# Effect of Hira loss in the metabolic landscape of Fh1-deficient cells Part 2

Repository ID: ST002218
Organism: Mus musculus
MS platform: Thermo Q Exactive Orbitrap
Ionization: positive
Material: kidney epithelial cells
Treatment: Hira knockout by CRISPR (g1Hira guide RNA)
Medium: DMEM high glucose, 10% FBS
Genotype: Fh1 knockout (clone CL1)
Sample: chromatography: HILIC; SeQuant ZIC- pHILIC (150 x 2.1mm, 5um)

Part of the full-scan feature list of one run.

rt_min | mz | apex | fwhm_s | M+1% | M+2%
11.99 | 105.113 | 3.3e5 | 10 | - | -
11.99 | 383.217 | 2.7e5 | 50 | - | -
11.99 | 688.970 | 2.1e5 | 26 | - | -
11.99 | 746.551 | 1.9e5 | 17 | - | -
11.99 | 212.123 | 1.7e5 | 14 | - | -
11.99 | 652.052 | 1.7e5 | 10 | - | -
11.99 | 274.092 | 1.7e5 | 9 | - | -
11.99 | 342.202 | 1.7e5 | 11 | - | -
11.99 | 193.134 | 1.4e5 | 12 | - | -
12.01 | 615.154 | 1.0e6 | 10 | 23 | -
12.01 | 204.134 | 3.5e5 | 7 | - | -
12.01 | 131.107 | 2.0e5 | 106 | - | -
12.01 | 117.091 | 1.4e5 | 15 | - | -
12.03 | 262.103 | 9.5e5 | 12 | 14 | -
12.03 | 831.280 | 9.0e5 | 11 | - | -
12.03 | 104.095 | 5.3e5 | 9 | - | -
12.03 | 814.330 | 4.5e5 | 9 | - | -
12.03 | 767.489 | 4.0e5 | 7 | - | -
12.03 | 746.134 | 3.4e5 | 11 | - | -
12.03 | 790.647 | 2.2e5 | 7 | - | -
12.03 | 97.040 | 1.9e5 | 37 | - | -
12.05 | 232.140 | 1.2e6 | 6 | - | -
12.05 | 315.158 | 1.1e6 | 10 | - | -
12.05 | 104.112 | 9.2e5 | 11 | - | -
12.05 | 88.076 | 7.0e5 | 51 | - | -
12.05 | 104.078 | 6.2e5 | 11 | - | -
12.05 | 146.165 | 4.8e5 | 7 | - | -
12.05 | 814.238 | 4.4e5 | 9 | - | -
12.05 | 831.529 | 3.7e5 | 9 | - | -
12.05 | 689.126 | 3.3e5 | 6 | - | -
12.05 | 250.051 | 3.0e5 | 6 | - | -
12.05 | 382.200 | 2.7e5 | 14 | - | -
12.05 | 235.080 | 2.4e5 | 7 | - | -
12.05 | 146.081 | 1.8e5 | 14 | - | -
12.05 | 112.087 | 1.4e5 | 11 | - | -
12.05 | 564.358 | 1.3e5 | 70 | - | -
12.05 | 506.296 | 1.3e5 | 10 | - | -
12.07 | 330.073 | 7.9e5 | 10 | - | -
12.07 | 86.060 | 5.2e5 | 46 | - | -
12.07 | 157.170 | 4.3e5 | 44 | - | -
12.07 | 90.091 | 4.0e5 | 47 | - | -
12.07 | 160.097 | 2.1e5 | 45 | - | -
12.07 | 139.018 | 1.5e5 | 12 | - | -
12.07 | 116.107 | 1.4e5 | 29 | - | -
12.09 | 265.111 | 5.9e5 | 6 | - | -
12.09 | 450.019 | 5.2e5 | 9 | - | -
12.09 | 131.118 | 4.8e5 | 11 | - | -
12.09 | 895.560 | 3.2e5 | 5 | - | -
12.09 | 283.122 | 1.3e5 | 20 | - | -
12.12 | 639.124 | 8.5e5 | 5 | - | -
12.12 | 349.054 | 5.2e5 | 10 | - | -
12.12 | 357.055 | 4.4e5 | 9 | - | -
12.12 | 830.697 | 2.9e5 | 14 | - | -
12.12 | 142.026 | 2.8e5 | 9 | - | -
12.12 | 228.123 | 2.2e5 | 5 | - | -
12.12 | 253.008 | 2.0e5 | 7 | - | -
12.12 | 709.934 | 1.9e5 | 15 | - | -
12.12 | 166.086 | 1.7e5 | 50 | - | -
12.12 | 231.026 | 1.6e5 | 11 | - | -
12.12 | 129.066 | 1.3e5 | 41 | - | -
12.12 | 308.109 | 1.2e5 | 15 | - | -
12.14 | 186.076 | 1.4e6 | 9 | - | -
12.14 | 136.062 | 1.3e6 | 25 | - | -
12.14 | 138.055 | 8.6e5 | 11 | - | -
12.14 | 391.284 | 2.5e5 | 374 | - | -
12.14 | 839.445 | 2.3e5 | 10 | - | -
12.14 | 710.077 | 2.3e5 | 11 | - | -
12.14 | 233.042 | 2.1e5 | 6 | - | -
12.14 | 209.059 | 2.1e5 | 12 | - | -
12.14 | 168.065 | 2.0e5 | 7 | - | -
12.14 | 137.046 | 1.9e5 | 10 | - | -
12.16 | 357.934 | 1.7e5 | 33 | - | -
12.16 | 720.505 | 1.3e5 | 10 | - | -
12.18 | 336.894 | 8.8e5 | 26 | - | -
12.18 | 268.103 | 2.3e5 | 17 | - | -
12.18 | 294.938 | 1.6e5 | 11 | - | -
12.18 | 84.044 | 1.3e5 | 43 | - | -
12.18 | 573.820 | 1.2e5 | 17 | - | -
12.20 | 144.982 | 1.4e6 | 34 | - | -
12.20 | 196.961 | 5.7e5 | 12 | - | -
12.20 | 221.077 | 3.9e5 | 12 | - | -
12.20 | 273.119 | 2.9e5 | 12 | - | -
12.20 | 116.011 | 2.7e5 | 15 | - | -
12.20 | 392.914 | 2.3e5 | 10 | - | -
12.20 | 507.918 | 2.0e5 | 11 | - | -
12.20 | 409.941 | 1.8e5 | 10 | - | -
12.20 | 706.941 | 1.7e5 | 33 | - | -
12.20 | 311.964 | 1.5e5 | 12 | - | -
12.20 | 490.892 | 1.4e5 | 12 | - | -
12.20 | 658.741 | 1.2e5 | 28 | - | -
12.22 | 433.887 | 8.1e5 | 25 | - | -
12.22 | 146.980 | 6.0e5 | 34 | - | -
12.22 | 757.087 | 1.3e5 | 7 | - | -
12.22 | 709.790 | 1.3e5 | 7 | - | -
12.24 | 839.527 | 1.4e5 | 9 | - | -
12.26 | 248.088 | 4.8e5 | 11 | - | -
12.30 | 223.075 | 9.8e5 | 9 | - | -
12.30 | 97.028 | 1.6e5 | 11 | - | -
12.32 | 338.076 | 1.0e6 | 9 | 7 | -
12.32 | 184.048 | 2.2e5 | 9 | - | -
12.32 | 417.860 | 1.3e5 | 28 | - | -
12.34 | 618.574 | 5.4e5 | 34 | - | -
12.34 | 549.510 | 2.5e5 | 18 | - | -
12.34 | 746.301 | 1.9e5 | 11 | - | -
12.39 | 308.084 | 2.3e5 | 15 | - | -
12.39 | 719.935 | 1.5e5 | 23 | - | -
12.39 | 218.943 | 1.2e5 | 26 | - | -
12.41 | 205.082 | 1.4e6 | 10 | 9 | -
12.41 | 618.449 | 1.0e6 | 33 | - | -
12.41 | 276.155 | 3.2e5 | 10 | - | -
12.41 | 823.929 | 3.1e5 | 28 | - | -
12.41 | 353.920 | 1.9e5 | 26 | - | -
12.41 | 720.365 | 1.8e5 | 11 | - | -
12.41 | 278.063 | 1.6e5 | 20 | - | -
12.41 | 212.008 | 1.4e5 | 21 | - | -
12.41 | 187.071 | 1.4e5 | 6 | - | -
12.41 | 140.082 | 1.4e5 | 26 | - | -
12.41 | 260.053 | 1.3e5 | 20 | - | -
12.43 | 705.795 | 8.1e5 | 34 | 41 | -
12.43 | 414.884 | 4.0e5 | 33 | - | -
12.43 | 767.103 | 3.2e5 | 13 | - | -
12.43 | 720.079 | 3.0e5 | 13 | - | -
12.43 | 430.862 | 2.3e5 | 31 | - | -
12.43 | 831.615 | 1.8e5 | 8 | - | -
12.43 | 145.049 | 1.7e5 | 11 | - | -
12.43 | 549.733 | 1.3e5 | 19 | - | -
12.45 | 617.697 | 1.1e6 | 36 | 30 | -
12.45 | 122.071 | 7.9e5 | 16 | - | -
12.45 | 830.946 | 7.5e5 | 11 | - | -
12.45 | 109.028 | 4.9e5 | 13 | - | -
12.45 | 144.048 | 4.1e5 | 16 | - | -
12.45 | 720.222 | 2.2e5 | 19 | - | -
12.45 | 163.098 | 1.4e5 | 20 | - | -
12.45 | 447.068 | 1.4e5 | 6 | - | -
12.47 | 706.511 | 1.0e6 | 40 | - | -
12.47 | 438.842 | 9.6e5 | 31 | - | -
12.47 | 831.196 | 6.5e5 | 33 | - | -
12.47 | 823.595 | 4.2e5 | 43 | 53 | -
12.47 | 549.287 | 2.4e5 | 10 | - | -
12.47 | 263.052 | 2.3e5 | 9 | - | -
12.47 | 460.824 | 2.3e5 | 25 | - | -
12.47 | 139.098 | 2.2e5 | 19 | - | -
12.47 | 630.194 | 1.3e5 | 17 | - | -
12.49 | 258.662 | 7.1e5 | 19 | 30 | -
12.49 | 767.568 | 1.3e5 | 11 | - | -
12.51 | 358.876 | 2.0e5 | 23 | - | -
12.51 | 240.925 | 1.6e5 | 16 | - | -
12.53 | 260.197 | 4.4e5 | 13 | - | -
12.53 | 142.948 | 4.1e5 | 21 | - | -
12.55 | 330.073 | 4.4e5 | 16 | - | -
12.55 | 549.622 | 2.2e5 | 16 | - | -
12.55 | 766.950 | 1.5e5 | 13 | - | -
12.57 | 213.048 | 2.7e5 | 9 | - | -
12.57 | 134.045 | 2.4e5 | 9 | - | -
12.60 | 243.026 | 1.0e6 | 11 | - | -
12.60 | 283.019 | 7.5e5 | 19 | - | -
12.60 | 261.037 | 7.0e5 | 9 | - | -
12.60 | 171.005 | 4.4e5 | 10 | - | -
12.60 | 192.987 | 1.5e5 | 9 | - | -
12.60 | 127.087 | 1.3e5 | 111 | - | -
12.62 | 225.016 | 1.3e5 | 15 | - | -
12.64 | 830.862 | 6.7e5 | 31 | - | -
12.64 | 228.123 | 2.2e5 | 165 | - | -
12.64 | 619.947 | 2.0e5 | 15 | - | -
12.64 | 313.029 | 1.4e5 | 9 | - | -
12.64 | 639.124 | 1.3e5 | 20 | - | -
12.66 | 273.037 | 3.9e5 | 13 | - | -
12.68 | 212.109 | 3.6e5 | 31 | - | -
12.68 | 212.077 | 3.2e5 | 11 | - | -
12.68 | 275.258 | 1.4e5 | 122 | - | -
12.68 | 305.159 | 1.3e5 | 68 | - | -
12.68 | 706.982 | 1.3e5 | 5 | - | -
12.70 | 706.655 | 6.4e5 | 35 | - | -
12.70 | 823.427 | 4.1e5 | 25 | 147 | -
12.70 | 831.446 | 3.5e5 | 20 | - | -
12.70 | 879.164 | 2.4e5 | 9 | - | -
12.70 | 549.398 | 2.2e5 | 21 | - | -
12.70 | 790.802 | 1.9e5 | 13 | - | -
12.70 | 689.048 | 1.8e5 | 21 | - | -
12.70 | 411.089 | 1.4e5 | 9 | - | -
12.70 | 824.263 | 1.4e5 | 18 | - | -
12.72 | 246.108 | 1.2e6 | 9 | - | -
12.72 | 313.112 | 9.9e5 | 11 | 11 | -
12.72 | 581.252 | 5.6e5 | 8 | - | -
12.72 | 292.127 | 3.9e5 | 9 | - | -
12.72 | 243.109 | 3.7e5 | 9 | - | -
12.72 | 212.127 | 3.1e5 | 11 | - | -
12.72 | 502.217 | 2.9e5 | 10 | - | -
12.72 | 709.791 | 2.3e5 | 26 | - | -
12.72 | 245.124 | 2.2e5 | 6 | - | -
12.72 | 746.135 | 1.3e5 | 11 | - | -
12.74 | 857.184 | 1.4e6 | 9 | 33 | 10
12.74 | 567.062 | 6.1e5 | 10 | 23 | -
12.74 | 484.276 | 4.9e5 | 10 | 28 | -
12.74 | 689.126 | 3.0e5 | 11 | - | -
12.74 | 809.011 | 1.7e5 | 9 | - | -
12.74 | 767.490 | 1.3e5 | 14 | - | -
12.76 | 589.044 | 8.8e5 | 13 | 16 | -
12.76 | 665.039 | 5.2e5 | 13 | 25 | -
12.76 | 400.244 | 4.7e5 | 315 | - | -
